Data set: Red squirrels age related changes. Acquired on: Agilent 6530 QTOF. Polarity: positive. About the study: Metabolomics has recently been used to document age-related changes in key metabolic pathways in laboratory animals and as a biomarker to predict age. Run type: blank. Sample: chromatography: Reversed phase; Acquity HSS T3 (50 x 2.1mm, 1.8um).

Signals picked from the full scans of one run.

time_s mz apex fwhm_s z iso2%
1113 299.140 4.0e3 5 - -
1114 238.112 7.4e3 5 - -
1114 211.138 5.2e3 3 - -
1114 295.112 4.7e3 5 - -
1114 219.173 3.4e3 4 - -
1115 285.185 3.4e3 6 - -
1115 437.195 1.5e4 5 1 6
1115 415.213 6.7e3 5 1 -
1115 432.240 3.8e3 5 1 -
1118 429.262 3.4e3 5 - -
1118 284.129 6.4e3 6 - -
1119 306.112 3.2e3 6 1 -
1121 456.333 1.2e4 5 1 7
1121 96.962 3.3e3 418 - -
1122 294.204 6.9e3 5 - -
1122 272.223 4.6e3 5 - -
1122 407.243 4.9e3 5 1 -
1123 168.983 3.1e3 302 - -
1123 373.272 3.3e3 7 - -
1123 589.301 3.2e3 5 1 -
1125 605.238 7.3e3 5 1 -
1125 645.290 6.8e3 5 1 -
1125 641.214 5.3e3 5 1 37
1125 582.248 4.6e3 6 - -
1125 143.995 3.2e3 5 - -
1125 613.267 3.9e3 5 - -
1128 432.312 3.7e3 5 - -
1129 388.305 3.5e3 6 - -
1129 296.221 5.1e3 6 1 -
1129 521.274 4.9e3 6 1 -
1129 289.250 3.1e3 6 1 -
1130 281.174 1.1e4 5 1 -
1130 523.288 8.0e3 5 1 12
1130 241.180 3.7e3 6 - -
1130 304.301 4.1e3 7 1 -
1130 289.177 3.1e3 4 - -
1131 375.215 5.6e3 8 1 -
1132 448.307 1.8e4 5 1 6
1132 470.289 9.8e3 4 1 -
1132 367.245 4.5e3 7 - -
1132 529.205 8.0e3 5 1 12
1132 461.218 6.4e3 5 1 -
1133 269.139 1.7e4 5 1 -
1133 174.560 1.6e4 5 2 -
1133 364.086 8.6e3 5 - -
1133 354.080 7.5e3 5 1 -
1133 559.253 6.7e3 4 1 -
1133 283.156 6.7e3 5 1 -
1133 293.133 6.0e3 4 - -
1133 307.091 5.4e3 5 - -
1133 353.093 5.2e3 5 - -
1133 313.104 4.8e3 6 - -
1133 575.219 3.7e3 4 1 -
1133 591.190 3.3e3 4 1 32
1133 288.113 7.3e3 4 2 -
1133 348.114 4.6e3 6 1 -
1133 581.236 3.4e3 4 - -
1134 152.565 1.2e4 6 2 -
1135 155.143 1.0e4 5 1 -
1135 215.164 9.3e3 5 - -
1137 370.296 7.2e3 6 - -
1137 128.987 6.4e3 473 - -
1138 373.165 3.4e3 6 - -
1138 140.994 3.0e3 19 - -
1138 355.247 3.0e3 7 1 -
1139 113.964 3.9e3 310 - -
1140 256.228 3.0e3 6 - -
1140 353.231 1.3e4 8 1 -
1140 796.935 8.7e3 6 1 -
1140 796.435 4.8e3 6 - -
1140 272.259 4.1e3 5 - -
1140 310.235 3.4e3 5 - -
1141 796.684 7.5e3 6 2 -
1141 191.180 1.7e4 4 1 -
1141 209.190 1.2e4 5 1 -
1141 223.205 8.2e3 4 - -
1141 153.127 6.7e3 5 1 15
1142 135.117 7.8e3 5 1 -
1142 265.176 4.2e3 5 - -
1142 648.336 3.9e3 5 1 15
1142 244.227 3.4e3 5 1 -
1142 432.311 3.3e3 9 - -
1142 450.322 4.0e3 8 - -
1143 335.221 4.5e3 16 1 -
1144 343.112 9.2e3 5 1 77
1144 226.112 9.1e3 4 2 -
1144 327.142 4.7e3 4 - -
1144 318.139 4.4e3 5 - -
1144 309.132 4.2e3 6 1 -
1144 230.049 3.5e3 5 - -
1144 143.560 2.2e4 5 - -
1144 229.120 1.2e4 5 1 -
1144 479.337 1.1e4 5 1 7
1144 286.112 1.1e4 5 - -
1144 333.105 9.9e3 5 1 -
1144 451.217 9.3e3 4 1 -
1144 302.085 7.7e3 5 - -
1144 161.133 5.0e3 5 1 -
1144 144.061 4.3e3 5 - -
1144 224.166 3.8e3 4 - -
1144 57.071 3.0e3 6 - -
1145 251.110 6.0e3 4 - -
1145 461.327 3.5e3 4 1 -
1145 123.045 3.1e3 7 - -
1145 357.205 3.0e3 10 - -
1145 519.330 1.5e4 5 1 -
1145 319.196 5.2e3 4 - -
1147 265.179 5.3e3 7 1 -
1147 253.145 3.1e3 3 - -
1147 430.296 9.6e3 5 - -
1147 252.636 7.9e3 5 - -
1147 328.231 7.2e3 5 1 -
1147 504.267 3.6e3 5 1 -
1147 359.229 3.4e3 4 - -
1148 520.236 3.3e3 5 1 -
1149 512.334 6.4e3 5 1 -
1149 389.231 3.5e3 8 1 -
1149 583.256 3.4e3 6 - -
1150 534.318 4.7e3 5 - -
1150 943.326 5.2e3 4 - -
1151 394.295 6.6e3 5 1 -
1152 377.234 3.5e3 9 1 -
1153 343.297 1.2e4 5 1 -
1153 365.278 6.2e3 4 1 -
1154 535.289 7.8e3 4 1 -
1155 257.228 6.8e3 5 1 -
1155 591.318 3.2e3 5 - -
1156 186.984 3.1e3 106 - -
1156 648.334 3.4e3 5 1 -
1156 414.301 3.2e3 12 1 -
1156 142.969 3.2e3 5 - -
1157 191.180 1.1e4 5 1 -
1157 209.190 8.2e3 5 1 -
1157 223.205 6.4e3 5 1 -
1157 135.117 5.7e3 5 - -
1157 432.311 4.2e3 5 - -
1157 153.127 5.2e3 5 - -
1161 233.190 5.5e3 5 1 -
1162 281.173 8.8e3 5 1 -
1162 241.181 3.8e3 5 - -
1163 304.231 7.4e3 5 - -
1163 299.163 6.2e3 5 1 -
1163 466.317 3.9e3 5 1 -
1163 431.244 4.1e3 5 - -
1163 377.228 3.7e3 6 1 -
1165 389.231 4.0e3 10 1 -
1167 311.220 3.2e3 4 - -
1168 273.184 3.4e3 7 1 -
1169 375.288 4.8e3 5 1 -
1170 312.160 1.4e4 5 1 -
1170 334.143 5.2e3 4 1 -
1171 235.167 3.8e3 6 - -
1171 331.189 1.3e4 4 1 14
1171 309.207 9.5e3 5 1 -
1172 648.335 4.9e3 5 1 16
1173 626.354 1.6e4 5 1 12
1173 126.979 8.3e3 105 - -
1173 383.223 3.0e3 8 1 -
1174 534.318 1.0e4 5 1 -
1175 275.645 6.0e3 5 2 -
1175 142.967 4.3e3 61 - -
1176 361.235 3.5e3 7 1 -
1176 140.993 3.1e3 29 - -
1177 458.347 1.7e4 5 1 5
1178 637.357 4.6e3 6 1 -
1178 239.162 4.2e3 4 - -
1179 298.274 8.5e3 5 1 -
1179 334.144 5.4e3 7 1 -
1179 536.333 3.2e3 6 - -
1180 312.160 1.8e4 7 1 -
1180 267.194 5.1e3 6 1 -
1181 565.310 6.4e3 7 1 13
1181 295.160 5.5e3 3 1 -
1181 565.305 7.2e3 6 1 11
1181 983.679 5.8e3 4 1 29
1181 606.332 3.1e3 5 1 -
1182 359.221 8.2e3 8 1 -
1183 293.208 3.8e3 6 - -
1184 335.221 1.5e4 5 1 -
1185 357.279 9.7e3 5 1 -
1185 396.312 9.2e3 5 1 -
1186 291.196 1.5e4 5 1 -
1187 479.337 4.9e3 5 - -
1187 501.319 3.4e3 4 1 -
1187 227.201 3.1e3 5 - -
1191 337.231 4.2e3 5 - -
1191 123.004 3.2e3 238 - -
1191 221.151 4.1e3 4 - -
1192 263.164 6.2e3 5 1 -
1193 615.245 1.1e4 5 - -
1194 599.250 6.3e3 6 1 13
1194 637.226 6.4e3 4 1 26
1194 373.202 4.7e3 4 1 -
1195 440.277 5.1e3 5 1 -
1195 462.260 3.1e3 5 - -
1197 324.158 3.6e3 5 - -
1198 367.211 1.1e4 5 1 -
1198 383.224 3.7e3 9 1 -
1199 296.222 4.7e3 4 - -
1199 302.180 3.0e3 3 - -
1199 337.234 6.1e3 7 1 -
1200 359.220 1.1e4 5 1 -
1200 518.325 5.4e3 5 - -
1200 219.174 2.0e4 4 1 -
1201 312.161 4.3e3 5 - -
1201 299.121 7.3e3 6 1 -
1201 268.100 4.4e3 6 - -
1201 309.126 4.1e3 5 1 -
1202 961.697 1.5e4 4 1 24
1202 463.342 8.4e3 5 1 35
1202 252.128 7.0e3 6 - -
1202 519.310 6.2e3 3 1 -
1202 565.306 2.2e4 6 1 10
1202 606.332 9.4e3 6 1 15
1202 445.331 8.7e3 5 1 -
1202 691.447 5.9e3 5 1 17
1202 622.303 5.4e3 6 1 -
1202 526.410 3.4e3 5 - -
1202 597.337 3.2e3 5 - -
1202 581.287 3.2e3 4 - -
1203 299.118 6.7e3 4 - -
1203 512.395 3.3e3 5 - -
1204 281.177 3.6e3 6 - -
1205 600.261 3.3e3 6 1 18
1205 331.247 3.4e3 5 - -
1206 330.248 1.4e4 5 - -
1208 359.221 8.4e3 5 1 -
1208 142.968 4.0e3 34 - -
1208 332.331 3.8e3 6 - -
1209 464.285 5.2e3 10 - -
1209 311.220 3.4e3 8 - -
1210 792.430 4.6e3 5 2 -
1210 792.677 4.2e3 5 - -
1211 186.984 3.4e3 53 - -
1211 801.919 3.1e3 5 2 -
1211 802.164 3.1e3 5 2 -
1212 221.154 4.1e3 6 1 -
1213 249.185 1.2e4 5 1 -
1213 399.180 8.3e3 4 1 -
1213 365.139 4.1e3 5 1 -
1214 579.293 6.9e3 3 1 -
1214 271.169 3.1e3 5 1 -
1214 333.205 3.0e3 14 - -
1214 149.023 2.2e4 5 1 -
1214 71.086 3.4e3 5 - -
1215 335.220 1.4e4 6 1 -
1215 806.691 4.5e3 5 2 -
1215 806.939 4.1e3 5 - -
1218 310.235 4.5e3 5 - -
1218 560.336 4.5e3 4 1 -
1218 225.151 4.4e3 5 - -
1218 288.252 3.5e3 5 - -
1219 99.970 3.3e3 220 - -
1219 432.312 3.2e3 6 1 -
1220 599.248 3.4e3 5 - -
1220 415.283 7.4e3 4 - -
1220 357.278 6.6e3 5 1 -
1220 274.097 5.1e3 5 2 -
1220 600.256 4.5e3 4 1 -
1220 593.192 4.2e3 5 1 -
1220 287.201 3.9e3 4 - -
1220 553.204 3.5e3 5 1 -
1220 371.221 3.3e3 18 1 -
1221 526.266 1.3e4 5 1 -
1221 547.185 6.7e3 5 1 14
1221 294.610 4.5e3 5 2 -
1221 563.159 3.9e3 5 1 53
1221 167.015 5.8e3 8 - -
1222 307.188 9.5e3 4 - -
1224 352.226 2.1e4 6 1 5
1224 337.236 1.4e4 5 1 -
1224 221.154 5.6e3 5 1 -
1224 587.284 5.5e3 4 1 -
1224 391.247 4.4e3 12 - -
1224 186.983 3.4e3 13 - -
1224 223.134 9.3e3 5 1 -
1224 181.568 5.1e3 4 2 -
1225 297.179 4.1e3 4 1 -
1225 181.571 4.1e3 4 2 -
1226 266.208 5.6e3 5 - -
1226 244.227 5.1e3 6 1 -
1227 243.136 5.1e3 4 1 -
1227 140.994 3.3e3 29 - -
1227 422.327 1.2e4 4 1 -
1227 184.987 8.2e3 271 - -
1227 145.955 3.6e3 233 - -
1229 337.326 1.7e4 3 1 -
1229 143.969 8.4e3 3 - -
1229 651.620 3.5e3 3 - -
1230 185.010 7.2e3 3 - -
1230 922.400 6.2e3 3 - -
1230 291.263 5.9e3 3 - -
1230 413.393 5.3e3 3 - -
1230 494.455 5.1e3 3 1 -
1230 244.687 4.0e3 3 2 -
1230 862.940 3.9e3 3 1 -
1230 450.466 1.4e4 3 1 -
1230 900.015 1.3e4 3 1 21
1230 504.414 6.3e3 3 - -
1230 469.450 4.5e3 3 - -
1230 99.963 3.1e3 3 - -
1231 145.964 4.1e3 3 - -
1231 159.012 8.8e3 3 - -
1233 422.326 4.6e3 3 - -
1233 446.327 3.5e3 3 - -
1234 383.220 7.4e3 4 1 -
1235 182.985 7.6e3 45 - -
1235 172.976 7.1e3 35 - -
1235 560.335 5.5e3 7 1 -
1236 426.322 4.5e3 5 1 -
1236 337.238 3.0e3 7 - -
1236 373.274 2.1e4 5 1 -
1236 431.277 1.7e4 5 - -
1236 355.264 1.1e4 5 - -
1236 356.264 9.9e3 5 1 -
1236 224.127 4.3e3 6 - -
1236 391.281 4.0e3 3 - -
1237 273.147 8.2e3 5 1 -
1237 399.329 5.2e3 10 - -
1238 163.076 5.4e3 6 - -
1238 505.278 1.5e4 5 1 -
1238 271.242 9.1e3 4 1 -
1238 97.969 4.9e3 46 - -
1238 267.194 3.8e3 5 - -
1240 237.151 4.0e3 4 - -
1241 432.310 4.4e3 5 - -
1242 398.327 1.8e4 10 - -
1242 355.227 5.6e3 4 - -
1242 375.289 4.8e3 5 1 -
1242 416.310 3.7e3 4 - -
1243 282.280 7.8e3 5 - -
1243 333.218 3.6e3 4 - -
1244 289.157 6.8e3 4 - -
1244 267.178 3.1e3 5 - -
1245 376.625 7.3e3 5 2 -
1246 167.013 6.2e3 46 - -
1246 333.206 4.3e3 5 - -
1247 583.256 4.9e3 7 - -
1248 279.161 2.2e4 4 1 -
1248 579.293 3.9e3 4 - -
1248 142.968 3.6e3 20 - -
1248 57.071 3.6e3 4 - -
1249 249.182 3.2e3 6 - -
1249 591.314 4.9e3 5 1 14
1249 293.210 3.4e3 15 1 -
1250 158.998 1.0e4 43 - -
1250 110.009 4.0e3 45 - -
1251 560.337 3.4e3 5 1 -
1251 289.156 1.9e4 4 1 -
1251 267.173 1.2e4 4 - -
1251 255.242 3.0e3 3 - -
1252 244.638 1.0e4 5 2 -
1252 414.300 8.0e3 5 - -
1252 488.271 7.6e3 5 - -
1252 921.619 4.3e3 4 - -
1252 504.244 4.1e3 5 - -
1252 494.287 3.1e3 6 - -
1252 331.192 3.1e3 12 - -
1253 923.016 3.5e3 3 - -
1253 339.252 1.4e4 4 1 -
1253 313.145 1.3e4 4 1 -
1253 309.207 3.7e3 6 - -
1253 91.054 3.0e3 5 - -
1254 386.233 3.9e3 5 1 -
1256 351.219 5.0e3 8 1 -
1257 365.211 7.2e3 4 1 -
1258 373.236 2.0e4 6 1 -
1258 205.086 1.5e4 4 1 -
1258 149.023 1.1e4 4 1 -
1258 455.314 8.5e3 5 1 9
1258 579.294 7.7e3 3 - -
1258 447.311 3.5e3 5 - -
1258 415.319 6.8e3 4 - -
1258 333.244 3.6e3 2 - -
1259 332.263 6.7e3 4 - -
1259 389.232 6.4e3 17 1 -
1259 330.337 5.4e3 4 1 -
1259 416.319 4.0e3 8 - -
1260 562.351 3.5e3 5 1 -
1260 584.329 3.2e3 4 1 -
1261 265.180 6.1e3 5 - -
1262 140.994 3.8e3 39 - -
1264 374.240 3.7e3 4 - -
1264 341.212 3.2e3 4 - -
1264 365.214 6.3e3 6 - -
1265 397.239 6.2e3 9 1 -
1265 333.206 6.5e3 6 1 -
1265 126.982 5.4e3 29 - -
1266 261.147 5.3e3 4 - -
1266 400.227 3.3e3 4 - -
1266 317.210 1.1e4 6 - -
1266 277.216 5.9e3 6 - -
1267 302.305 1.3e4 4 1 -
1267 980.143 5.3e3 7 - -
1267 980.254 3.6e3 7 - -
1267 359.220 3.7e3 4 - -
1268 273.185 3.2e3 3 - -
1268 986.257 3.1e3 6 - -
1268 393.262 5.7e3 5 1 -
1268 437.288 3.3e3 4 - -
